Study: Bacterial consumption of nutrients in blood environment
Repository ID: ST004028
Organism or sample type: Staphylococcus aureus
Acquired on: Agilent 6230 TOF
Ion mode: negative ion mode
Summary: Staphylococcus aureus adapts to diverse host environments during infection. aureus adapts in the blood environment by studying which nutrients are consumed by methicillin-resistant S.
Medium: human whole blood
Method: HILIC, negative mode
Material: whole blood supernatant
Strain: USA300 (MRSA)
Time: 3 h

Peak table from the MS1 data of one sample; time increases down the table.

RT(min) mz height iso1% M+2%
1.79 485.145 2.7e4 - -
1.79 265.143 2.7e4 - -
1.79 454.116 2.1e4 - -
1.79 581.988 2.0e4 - -
1.79 129.019 2.0e4 - -
1.79 221.952 1.9e4 - -
1.79 159.021 1.9e4 - -
1.79 236.089 1.7e4 - -
1.79 447.194 1.6e4 - -
1.79 212.923 1.5e4 - -
1.79 340.055 1.4e4 - -
1.79 146.958 1.4e4 - -
1.79 793.407 1.3e4 - -
1.79 175.025 1.2e4 - -
1.79 283.133 1.2e4 - -
1.79 210.029 1.2e4 - -
1.79 239.057 1.1e4 - -
1.79 741.368 1.1e4 - -
1.79 436.153 9.2e3 - -
1.80 292.077 3.5e4 - -
1.80 173.983 3.0e4 - -
1.80 223.041 2.0e4 - -
1.80 664.261 2.0e4 - -
1.80 103.003 1.9e4 - -
1.80 667.331 1.6e4 - -
1.80 457.115 1.5e4 - -
1.80 428.102 1.5e4 - -
1.80 309.161 1.4e4 - -
1.80 78.918 1.3e4 - -
1.80 147.026 1.3e4 - -
1.80 295.125 1.3e4 - -
1.80 160.969 1.3e4 - -
1.80 248.048 1.3e4 - -
1.80 616.277 1.2e4 - -
1.80 323.163 1.2e4 - -
1.80 544.254 1.1e4 - -
1.80 309.002 1.1e4 - -
1.80 171.057 1.0e4 - -
1.80 727.354 1.0e4 - -
1.80 697.336 1.0e4 - -
1.82 388.066 3.5e4 - -
1.82 524.110 3.1e4 - -
1.82 473.118 2.8e4 42 -
1.82 479.023 2.3e4 - -
1.82 700.172 2.3e4 - -
1.82 549.241 2.2e4 42 -
1.82 483.149 2.1e4 - -
1.82 785.516 2.0e4 72 -
1.82 171.005 1.9e4 - -
1.82 681.347 1.8e4 57 -
1.82 475.108 1.7e4 - -
1.82 779.388 1.6e4 58 -
1.82 353.206 1.6e4 - -
1.82 483.205 1.5e4 - -
1.82 221.031 1.3e4 - -
1.82 80.916 1.3e4 - -
1.82 624.201 1.3e4 - -
1.82 711.360 1.2e4 - -
1.82 695.360 1.2e4 - -
1.82 457.181 1.2e4 - -
1.82 757.481 1.1e4 - -
1.82 371.987 1.1e4 - -
1.82 329.046 1.1e4 - -
1.82 598.271 1.0e4 - -
1.82 137.965 1.0e4 - -
1.82 157.862 9.5e3 - -
1.82 284.043 8.2e3 - -
1.84 771.500 2.6e4 55 -
1.84 283.034 2.5e4 - -
1.84 550.086 2.4e4 - -
1.84 515.176 2.1e4 - -
1.84 765.373 2.1e4 49 -
1.84 491.042 2.0e4 - -
1.84 456.105 1.9e4 - -
1.84 533.212 1.9e4 - -
1.84 384.088 1.6e4 - -
1.84 158.986 1.6e4 - -
1.84 354.071 1.5e4 - -
1.84 225.022 1.4e4 - -
1.84 308.013 1.2e4 - -
1.84 571.134 1.2e4 - -
1.84 472.134 1.2e4 - -
1.84 543.138 1.1e4 - -
1.84 624.210 1.0e4 - -
1.84 852.294 9.9e3 - -
1.85 553.180 2.8e4 - -
1.85 199.803 1.6e4 - -
1.85 510.087 1.1e4 - -
1.85 280.022 1.0e4 - -
1.87 1056.919 2.6e4 - -
1.87 1053.884 1.1e4 - -
1.89 495.190 1.3e4 - -
1.90 363.120 2.6e4 - -
1.90 671.135 1.8e4 - -
1.90 707.306 1.8e4 - -
1.90 763.365 1.4e4 52 -
1.90 116.925 1.2e4 - -
1.90 987.047 1.1e4 - -
1.90 883.060 6.9e3 - -
1.92 749.350 3.5e4 42 37
